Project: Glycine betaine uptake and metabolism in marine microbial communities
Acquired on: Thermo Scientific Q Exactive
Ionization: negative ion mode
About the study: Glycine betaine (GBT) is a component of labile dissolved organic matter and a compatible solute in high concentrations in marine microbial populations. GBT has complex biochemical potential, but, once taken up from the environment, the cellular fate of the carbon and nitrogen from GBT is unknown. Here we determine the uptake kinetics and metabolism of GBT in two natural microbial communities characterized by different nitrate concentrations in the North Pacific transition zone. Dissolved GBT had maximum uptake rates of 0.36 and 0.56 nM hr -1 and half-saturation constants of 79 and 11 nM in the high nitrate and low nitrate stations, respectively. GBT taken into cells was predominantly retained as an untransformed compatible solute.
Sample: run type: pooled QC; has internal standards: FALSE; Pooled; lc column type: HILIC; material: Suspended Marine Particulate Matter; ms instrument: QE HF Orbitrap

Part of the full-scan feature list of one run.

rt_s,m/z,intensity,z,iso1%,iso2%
1230,113.0346,1.8e5,-,-,-
1230,140.0458,1.8e5,-,-,-
1230,164.0459,1.8e5,-,-,-
1230,134.0714,1.8e5,-,-,-
1230,439.8450,1.7e5,-,-,-
1230,150.0301,1.7e5,-,-,-
1230,123.0190,1.3e5,-,-,-
1230,98.0349,1.3e5,-,-,-
1231,60.9671,3.3e5,-,-,-
1231,459.8414,2.6e5,-,-,-
1231,512.8220,1.8e5,-,-,-
1231,184.0623,1.0e5,-,-,-
1232,492.8277,1.3e5,-,-,-
1232,213.0733,1.2e5,-,-,-
1232,612.7978,1.2e5,-,-,-
1233,129.0548,1.4e5,-,-,-
1233,112.9981,1.3e5,-,-,-
1234,105.9349,1.6e5,-,-,-
1234,173.0826,1.3e5,-,-,-
1234,450.8421,1.3e5,-,-,-
1234,350.8688,1.0e5,-,-,-
1235,418.8666,3.1e5,-,-,-
1235,440.8606,1.6e5,-,-,-
1235,451.8528,1.4e5,-,-,-
1236,100.0393,1.7e5,-,-,-
1236,495.8362,1.5e5,-,-,-
1236,135.0555,1.3e5,-,-,-
1236,484.8376,1.2e5,-,-,-
1236,165.0187,1.1e5,-,-,-
1237,118.0401,4.7e5,-,-,-
1237,160.0510,2.9e5,-,-,-
1237,61.0053,2.1e5,-,-,-
1237,198.0782,2.0e5,-,-,-
1237,89.0134,1.1e5,-,-,-
1238,214.0803,1.4e5,-,-,-
1238,199.1700,1.2e5,-,-,-
1240,447.8330,1.3e5,-,-,-
1241,356.8855,2.9e5,-,-,-
1242,138.0189,1.2e5,-,-,-
1243,394.8513,2.4e5,-,-,-
1243,386.8632,1.5e5,-,-,-
1244,216.0890,1.9e5,-,-,-
1244,94.0287,8.7e4,-,-,-
1245,100.0393,1.1e5,-,-,-
1247,545.8098,2.1e5,-,-,-
1248,336.8892,3.7e5,-,-,-
1248,60.9570,2.7e5,-,-,-
1248,228.0013,2.0e5,-,-,-
1248,292.9060,1.1e5,-,-,-
1248,134.0715,1.1e5,-,-,-
1248,492.8277,9.8e4,-,-,-
1249,398.8706,1.4e5,-,-,-
1249,308.8833,1.4e5,-,-,-
1250,353.8766,3.2e5,-,-,-
1250,414.8479,1.1e5,-,-,-
1252,60.9565,3.1e5,-,-,-
1252,347.8864,2.1e5,-,-,-
1252,87.0189,1.4e5,-,-,-
1252,184.9676,1.2e5,-,-,-
1252,512.8245,9.1e4,-,-,-
1253,157.0513,6.1e5,-,-,-
1253,107.0240,5.6e5,-,-,-
1253,65.9973,2.7e5,-,-,-
1253,113.0346,2.3e5,-,-,-
1253,152.0457,2.1e5,-,-,-
1253,140.0457,1.8e5,-,-,-
1253,61.0098,1.6e5,-,-,-
1253,506.8333,1.3e5,-,-,-
1253,72.9920,1.2e5,-,-,-
1253,256.2367,1.1e5,-,-,-
1254,266.9297,1.2e5,-,-,-
1254,537.8215,1.0e5,-,-,-
1255,259.9199,1.6e5,-,-,-
1255,350.8686,1.3e5,-,-,-
1257,364.8737,2.6e5,-,-,-
1257,345.8880,2.4e5,-,-,-
1257,172.0623,2.1e5,-,-,-
1257,361.8655,1.7e5,-,-,-
1258,61.0271,3.3e5,-,-,-
1259,61.0359,2.9e5,-,-,-
1259,117.0184,1.5e5,-,-,-
1259,171.1384,1.5e5,-,-,-
1259,88.0029,1.1e5,-,-,-
1260,60.9668,3.0e5,-,-,-
1260,129.0912,1.3e5,-,-,-
1260,184.0068,1.1e5,-,-,-
1260,105.0447,6.5e5,-,-,-
1260,150.0665,5.8e5,-,-,-
1260,175.0620,5.7e5,-,-,-
1260,66.0086,3.9e5,-,-,-
1260,166.0616,2.8e5,-,-,-
1260,133.0398,2.5e5,-,-,-
1260,146.0352,2.2e5,-,-,-
1260,202.0732,2.1e5,-,-,-
1260,135.0555,1.9e5,-,-,-
1260,75.9935,1.8e5,-,-,-
1260,378.8739,1.7e5,-,-,-
1260,184.0623,1.5e5,-,-,-
1260,89.0133,1.2e5,-,-,-
1260,161.0827,1.2e5,-,-,-
1261,60.9812,5.6e5,-,-,-
1261,250.9208,2.1e5,-,-,-
1264,60.9568,3.2e5,-,-,-
1264,61.0043,2.9e5,-,-,-
1264,144.0559,2.0e5,-,-,-
1265,210.0592,1.6e5,-,-,-
1265,89.0233,1.4e5,-,-,-
1266,333.8808,2.9e5,-,-,-
1266,60.9668,2.9e5,-,-,-
1266,61.0269,2.8e5,-,-,-
1266,227.9970,2.2e5,-,-,-
1266,439.8450,1.9e5,-,-,-
1267,61.0170,4.5e5,-,-,-
1267,116.0245,1.6e5,-,-,-
1267,362.8759,1.5e5,-,-,-
1268,300.8946,2.9e5,-,-,-
1268,406.8585,2.0e5,-,-,-
1268,173.0462,1.9e5,-,-,-
1269,339.9047,1.0e5,-,-,-
1270,311.8919,2.4e5,-,-,-
1270,286.9228,1.1e5,-,-,-
1270,108.0386,1.1e5,-,-,-
1270,96.9873,7.9e4,-,-,-
1272,524.8305,2.1e5,-,-,-
1272,386.8631,1.8e5,-,-,-
1272,123.0189,1.5e5,-,-,-
1272,100.0030,1.2e5,-,-,-
1274,85.0284,1.0e5,-,-,-
1275,292.9060,2.0e5,-,-,-
1275,112.0394,1.3e5,-,-,-
1275,84.0192,1.2e5,-,-,-
1275,199.1700,9.6e4,-,-,-
1276,403.8504,1.1e5,-,-,-
1277,434.8436,1.6e5,-,-,-
1278,350.8682,1.3e5,-,-,-
1279,210.0592,1.2e5,-,-,-
1280,389.8717,1.9e5,-,-,-
1280,117.0185,1.6e5,-,-,-
1280,439.8447,1.1e5,-,-,-
1280,339.9045,1.0e5,-,-,-
1281,303.9032,3.6e5,-,-,-
1281,417.8561,2.1e5,-,-,-
1281,129.0912,1.6e5,-,-,-
1281,165.0187,1.4e5,-,-,-
1281,450.8424,1.1e5,-,-,-
1282,227.9996,2.1e5,-,-,-
1283,115.0390,2.9e5,-,-,-
1283,178.0618,1.0e5,-,-,-
1283,98.9657,8.1e4,-,-,-
1284,409.8679,2.8e5,-,-,-
1284,61.0095,2.5e5,-,-,-
1284,87.0188,1.5e5,-,-,-
1284,495.8356,1.3e5,-,-,-
1284,548.8181,1.2e5,-,-,-
1285,166.0615,2.2e5,-,-,-
1285,60.9740,1.7e5,-,-,-
1285,96.0556,1.5e5,-,-,-
1285,171.1384,1.3e5,-,-,-
1286,82.0287,6.2e5,-,-,-
1286,140.0457,2.2e5,-,-,-
1286,144.0559,1.9e5,-,-,-
1287,140.9648,5.2e5,-,-,-
1289,61.0274,2.6e5,-,-,-
1289,200.9571,2.5e5,-,-,-
1289,89.0232,1.5e5,-,-,-
1289,150.9616,1.4e5,-,-,-
1289,134.9847,1.3e5,-,-,-
1290,328.8798,3.2e5,-,-,-
1290,168.9609,1.8e5,-,-,-
1290,771.7438,1.6e5,-,-,-
1290,246.9300,6.2e5,-,-,-
1290,61.0267,3.3e5,-,-,-
1290,312.9022,3.1e5,-,-,-
1290,352.8947,2.8e5,-,-,-
1290,190.9432,2.3e5,-,-,-
1290,266.9295,2.2e5,-,-,-
1290,215.0740,1.4e5,-,-,-
1290,214.0802,1.3e5,-,-,-
